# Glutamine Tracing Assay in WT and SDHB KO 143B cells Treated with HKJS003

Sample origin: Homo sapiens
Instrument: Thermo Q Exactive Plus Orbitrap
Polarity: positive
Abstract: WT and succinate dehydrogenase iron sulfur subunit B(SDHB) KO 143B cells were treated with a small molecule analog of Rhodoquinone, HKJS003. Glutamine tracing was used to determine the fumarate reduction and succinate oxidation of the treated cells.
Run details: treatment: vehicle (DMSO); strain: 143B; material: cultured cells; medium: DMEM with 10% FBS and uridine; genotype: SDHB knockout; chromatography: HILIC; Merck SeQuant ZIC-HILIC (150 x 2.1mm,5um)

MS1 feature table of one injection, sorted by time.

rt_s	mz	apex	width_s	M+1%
448	143.118	2.6e4	13	-
450	204.087	2.1e5	23	-
450	97.029	3.7e4	10	-
450	332.118	2.9e4	9	-
450	420.332	2.8e4	14	-
451	384.150	1.8e5	16	21
451	314.105	7.6e4	33	-
451	287.060	6.1e4	14	-
451	198.011	5.4e4	25	-
451	130.164	4.5e4	12	-
451	216.087	4.2e4	16	-
451	330.130	3.2e4	10	-
451	550.629	2.5e4	13	-
453	222.097	1.2e5	14	-
453	366.140	9.8e4	19	-
453	170.081	3.0e4	10	-
453	168.066	2.9e4	17	-
454	138.055	1.2e5	19	-
454	264.108	8.0e4	17	-
455	304.087	8.3e4	14	-
455	186.076	7.0e4	25	-
455	327.123	3.4e4	7	-
457	120.081	1.6e5	59	-
457	452.045	5.9e4	12	-
457	741.098	5.5e4	19	-
457	739.101	3.9e4	16	-
457	168.069	3.6e4	29	-
457	94.046	3.6e4	19	-
457	202.108	3.4e4	43	-
457	137.108	3.4e4	19	-
458	285.047	4.3e5	12	-
458	442.060	3.1e5	12	-
458	389.057	1.7e5	12	-
458	607.061	1.2e5	13	-
458	721.055	1.2e5	12	-
458	658.067	9.3e4	10	-
458	344.041	8.3e4	13	-
458	662.061	8.2e4	12	-
458	609.057	8.1e4	13	-
458	397.045	7.8e4	13	-
458	322.107	7.8e4	13	-
458	550.063	7.5e4	10	-
458	79.451	6.5e4	9	-
458	339.048	6.2e4	10	-
458	129.055	5.7e4	23	-
458	445.054	3.9e4	10	-
458	79.673	3.8e4	9	-
458	611.055	3.7e4	10	-
458	360.140	3.6e4	19	-
458	337.051	3.2e4	7	-
458	500.054	3.0e4	6	-
458	361.208	2.9e4	12	-
458	84.064	2.8e4	10	-
460	179.041	4.6e5	12	-
460	177.044	4.4e5	12	-
460	391.053	3.6e5	13	-
460	393.051	3.5e5	13	-
460	342.044	3.4e5	13	-
460	287.044	3.1e5	12	-
460	503.051	2.9e5	13	-
460	283.050	2.5e5	13	-
460	495.063	2.3e5	12	-
460	450.048	2.2e5	13	-
460	707.076	2.0e5	12	-
460	395.048	1.7e5	12	-
460	181.038	1.4e5	13	-
460	552.060	1.3e5	13	-
460	605.064	1.2e5	13	-
460	505.048	1.1e5	12	-
460	554.057	1.0e5	12	-
460	660.064	9.9e4	12	-
460	289.041	8.1e4	12	-
460	79.229	8.0e4	10	-
460	79.007	7.2e4	12	-
460	603.067	6.9e4	12	-
460	656.069	6.3e4	13	-
460	156.984	6.0e4	25	-
460	556.054	5.5e4	14	-
460	341.045	5.2e4	6	-
460	163.071	5.1e4	17	-
460	447.051	5.0e4	10	-
460	152.983	4.4e4	19	-
460	241.130	3.0e4	9	-
460	78.786	2.9e4	7	-
460	234.040	2.8e4	9	-
460	192.175	2.4e4	13	-
461	308.091	1.9e5	26	-
461	313.108	1.2e5	26	-
461	118.069	9.0e4	16	-
461	232.043	5.8e4	10	-
461	196.007	4.7e4	23	-
461	135.067	4.1e4	13	-
461	743.095	3.7e4	13	-
461	760.220	3.5e4	9	-
461	209.103	3.5e4	7	-
461	241.119	3.4e4	16	-
461	175.090	3.2e4	13	-
461	83.050	3.0e4	14	-
463	239.139	4.0e5	37	15
463	274.092	4.0e5	12	14
